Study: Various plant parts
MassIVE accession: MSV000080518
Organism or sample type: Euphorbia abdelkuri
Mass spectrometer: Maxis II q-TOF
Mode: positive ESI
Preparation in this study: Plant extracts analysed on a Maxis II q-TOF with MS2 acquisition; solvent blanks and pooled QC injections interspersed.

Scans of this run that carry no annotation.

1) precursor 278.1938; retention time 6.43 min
abundant (above 50% of base peak): 278.1899. less abundant (10-50%): 233.1331,149.0226. low abundance (below 10%): 234.1355,105.0666,91.0548,117.0675,155.0850,205.1023,191.0848,204.1123,129.0694,192.0899,179.0900,103.0533,159.1164,165.0972,71.8942,95.0868,157.9853,236.9209,195.8832.

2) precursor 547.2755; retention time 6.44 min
abundant (above 50% of base peak): 313.1799. less abundant (10-50%): 295.1687,157.0649,314.1832,267.1738,296.1737,251.1443,277.1591. low abundance (below 10%): 355.1879,253.1227,249.1642,225.1265,235.1128,285.1869,268.1758,237.1262,239.1058,209.0996,239.1800,207.1168,159.0798,315.1837.

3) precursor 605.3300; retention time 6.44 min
abundant (above 50% of base peak): 88.0751. less abundant (10-50%): 353.1755,311.1629. low abundance (below 10%): 295.1683,265.1599,312.1656,354.1758,293.1573,267.1740,539.2588,89.0803,313.1818,283.1684,296.1737,201.0918,175.0794.

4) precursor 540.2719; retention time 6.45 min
abundant (above 50% of base peak): 437.1926. less abundant (10-50%): 479.2376,438.1958,377.1709,395.1829,480.2404. low abundance (below 10%): 267.1740,295.1698,349.1746,335.1629,378.1764,439.1981,481.2505,279.1709,313.1826,327.1914,396.1882,173.0957,225.1314,341.1338,355.1874,437.2653.

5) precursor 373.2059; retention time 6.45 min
abundant (above 50% of base peak): 183.1015. less abundant (10-50%): 313.1793,295.1677,165.0912,217.1223,201.1129,184.1083,314.1830. low abundance (below 10%): 295.2256,225.1158,243.1220,123.0805,137.0965,355.1827,355.2447,71.0828,182.1185,199.1127,109.1006,113.1313,296.1700,164.1216.

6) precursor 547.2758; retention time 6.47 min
abundant (above 50% of base peak): 313.1796,295.1689. less abundant (10-50%): 547.2680,267.1750,314.1826,157.0646,296.1722,277.1589,235.1108,355.1907. low abundance (below 10%): 251.1422,225.1269,237.1272,249.1619,253.1218,268.1773,337.1798,285.1855,239.1057,207.1156,356.1946,158.0678.

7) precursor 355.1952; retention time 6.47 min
abundant (above 50% of base peak): 183.1023. less abundant (10-50%): 165.0900,295.1650,184.1039,267.1752,201.1131,109.0989,155.1100,268.1733,296.1828,273.1119,195.1137. low abundance (below 10%): 313.1818,213.0952,129.0703,295.2260,234.1074,227.1069,321.2874,314.1800,225.1085,226.1354.

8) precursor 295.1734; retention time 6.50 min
abundant (above 50% of base peak): 150.0913. less abundant (10-50%): 168.1062,267.1745,221.1356,161.0911,171.0807,203.1077,239.0974,207.1156,167.0708,155.0823,225.1236,252.1423,179.0842,235.0970,199.1087. low abundance (below 10%): 277.1590,161.0595,165.0892,173.0610,177.0953,268.1819.

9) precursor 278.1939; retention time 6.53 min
abundant (above 50% of base peak): 278.1899. less abundant (10-50%): 149.0231,233.1311,105.0696,117.0703. low abundance (below 10%): 191.0848,234.1366,91.0523,205.1011,155.0820,179.0854,84.0810,156.0859,204.0967,237.1279,192.0892,166.0820,149.0531,232.1952,183.1568,108.9804,92.0543.

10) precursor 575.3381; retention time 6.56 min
abundant (above 50% of base peak): 295.1702,313.1781,459.2359. less abundant (10-50%): 314.1879,197.0955,353.1687,251.0905,269.0971,285.1826,399.2220,209.0927,115.0549,223.1097,377.1925,297.1727,225.1226,325.1598,381.2018,173.0996,131.0528,293.1700,263.1443.

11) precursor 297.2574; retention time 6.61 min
abundant (above 50% of base peak): 150.0912,168.1017. less abundant (10-50%): 151.0938. low abundance (below 10%): 95.0871,169.1049,237.1167,167.0783.

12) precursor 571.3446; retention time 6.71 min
abundant (above 50% of base peak): 295.1680. less abundant (10-50%): 371.2263,569.2492,133.0868,395.1826,296.1737,395.2091,396.1881,313.1798,177.1124,267.1745,335.1584,89.0597,277.1546. low abundance (below 10%): 83.0487,355.1859,513.2616,372.2283,283.1767,295.2120,371.2628,569.3157.

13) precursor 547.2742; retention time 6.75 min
abundant (above 50% of base peak): 313.1803. less abundant (10-50%): 295.1710,314.1842,279.1730,547.2668,157.0621,296.1720,395.1843. low abundance (below 10%): 315.1891,311.1670,251.1438,237.1232,267.1758,211.1134,337.1768,249.1669,278.1629,277.1608,297.1783,225.1280,268.1734,157.1053.

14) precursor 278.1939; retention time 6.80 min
abundant (above 50% of base peak): 233.1330,149.0227. less abundant (10-50%): 105.0701,117.0686,191.0869,91.0535,234.1311,84.0824. low abundance (below 10%): 179.0861,205.0896,218.1108,192.0911,234.1635,155.0841,147.0545,80.9479,217.2202,119.0218,190.0510,150.1369,180.0838,264.2102.

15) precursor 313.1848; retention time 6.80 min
abundant (above 50% of base peak): 295.1680,267.1755,123.0804. less abundant (10-50%): 207.1163,197.1329,225.1261,211.1130,171.0824,191.1074,277.1584,239.1764,163.1100,157.1015,199.1123,212.1207,121.0632,235.1141,253.1197,149.0585,155.0858,217.1224,123.0421.

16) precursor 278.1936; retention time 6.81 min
abundant (above 50% of base peak): 278.1899. less abundant (10-50%): 233.1355,149.0232. low abundance (below 10%): 117.0696,91.0559,191.0856,105.0672,234.1385,155.0854,218.1089,92.0583,205.1049,167.0300,178.0775,129.0716,192.0968,206.1042,221.0989,84.0810,179.0810,188.9156,90.9286.

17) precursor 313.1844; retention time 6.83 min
abundant (above 50% of base peak): 295.1683. less abundant (10-50%): 267.1754,123.0804,225.1252,207.1181,253.1235,171.0795,211.1124,212.1188,171.1162,285.1843,217.1210,277.1587,163.1114,249.1644,197.1308,121.0653,145.1013,229.1211,199.1140,123.0428,131.0826.

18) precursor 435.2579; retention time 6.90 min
abundant (above 50% of base peak): 123.0806. less abundant (10-50%): 95.0839,124.0829. low abundance (below 10%): 295.1700,81.0339,313.1826,139.1098.

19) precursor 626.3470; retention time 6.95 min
abundant (above 50% of base peak): 453.1888. less abundant (10-50%): 454.1864,393.1635. low abundance (below 10%): 455.1915,311.1699,333.1496,394.1652,265.1587,375.1550,565.2934,313.1801,155.0887,88.0747,267.1688,199.1510,453.2697,365.1709,334.1485,225.1238,261.1135,293.1557,225.0897.

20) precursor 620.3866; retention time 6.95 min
abundant (above 50% of base peak): 293.1535,311.1630. less abundant (10-50%): 265.1581,353.1731,283.1680,371.1839,294.1570,312.1672,275.1424,223.1137,247.1488,227.1071,266.1615. low abundance (below 10%): 354.1762,325.1795,237.1610,253.1225,251.1068,237.1249,269.1154,241.1225,209.0966.

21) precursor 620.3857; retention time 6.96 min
abundant (above 50% of base peak): 293.1532,311.1642. less abundant (10-50%): 265.1587,353.1740,294.1585,312.1683,371.1847,283.1686,275.1440. low abundance (below 10%): 247.1509,227.1066,354.1772,251.1439,223.1113,187.0748,237.1255,201.0915,269.1543,253.1218,237.1654,325.1796,267.1731.

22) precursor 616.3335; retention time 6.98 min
abundant (above 50% of base peak): 295.1688,267.1747. less abundant (10-50%): 115.0536,313.1792,209.0972,227.1061,296.1717,311.1639,239.1797,268.1787,277.1567,293.1538,225.1299,171.1177. low abundance (below 10%): 175.0750,239.1069,211.1141,253.1211,249.1653,314.1838,149.0987,197.1337.

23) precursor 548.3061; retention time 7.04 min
abundant (above 50% of base peak): 279.1752. less abundant (10-50%): 157.0647,280.1783,297.1836,237.1272,269.1922. low abundance (below 10%): 197.0976,531.2708,251.1803,195.1170,158.0673,223.1155,209.1318,237.1589,298.1865,238.1313,211.1481,239.1427,313.1784,279.2300,339.1978,227.1420.

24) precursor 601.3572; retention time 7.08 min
abundant (above 50% of base peak): 88.0746,295.1734. less abundant (10-50%): 313.1754,267.1679,229.0826,132.0563,89.0785,601.3539,311.1614,599.2960,83.0216,155.0877,314.1744,419.2097,115.0541,355.1641,428.0061,240.1140,283.2203,460.2373,82.9419,107.0857.

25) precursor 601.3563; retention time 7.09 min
abundant (above 50% of base peak): 295.1698,267.1786,313.1776. less abundant (10-50%): 115.0572,132.0525,239.1071,115.0653,314.1808,335.1647,599.2830,88.0840,157.0660,460.2546,185.1153,88.0715,314.1671,151.0734,327.1879,295.2142,307.1562,283.1663,171.0788.

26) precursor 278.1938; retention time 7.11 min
abundant (above 50% of base peak): 278.1898. less abundant (10-50%): 233.1324,149.0230. low abundance (below 10%): 105.0687,91.0554,117.0686,234.1334,155.0860,191.0870,205.0893,218.1052,207.1189,105.0405,193.1009,178.0742,223.0988,219.1349,168.0399,84.0810,159.0163,179.0850,225.1553.

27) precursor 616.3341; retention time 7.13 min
abundant (above 50% of base peak): 295.1696,267.1744,115.0537. less abundant (10-50%): 313.1790,209.0965,227.1061,296.1717,277.1584,239.1801,225.1274,268.1781,253.1223,249.1648. low abundance (below 10%): 314.1821,239.1063,355.1899,211.1107,131.0488,197.1314,209.1308,210.1009,171.1171.

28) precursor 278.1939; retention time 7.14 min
abundant (above 50% of base peak): 233.1322,149.0239. less abundant (10-50%): 117.0698,91.0521,105.0708,155.0883,191.0922. low abundance (below 10%): 141.0670,84.0810,129.0702,234.1393,205.1028,118.0743,194.1080,95.0945,193.0943,252.1693,194.1288,72.9855,262.0597,232.8136,183.0815.

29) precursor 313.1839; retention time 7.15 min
abundant (above 50% of base peak): 295.1690,123.0813,267.1722,225.1298,285.1850,171.0795. less abundant (10-50%): 191.1111,211.1133,105.0711,253.1180,277.1569,195.1140,163.1126,123.0451,284.1668,173.0976,199.0775,164.1126,192.0986,189.1275,223.1114,225.1636.

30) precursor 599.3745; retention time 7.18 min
abundant (above 50% of base peak): 88.0736,131.0493,399.2216. less abundant (10-50%): 599.3810,297.1831,597.2776,295.1812,267.1749,423.2245,336.1829,197.0548,102.0894,209.1346,313.1808,183.1110,189.1287,217.1940,229.0869,459.2398,522.2518,410.8389,257.1464.
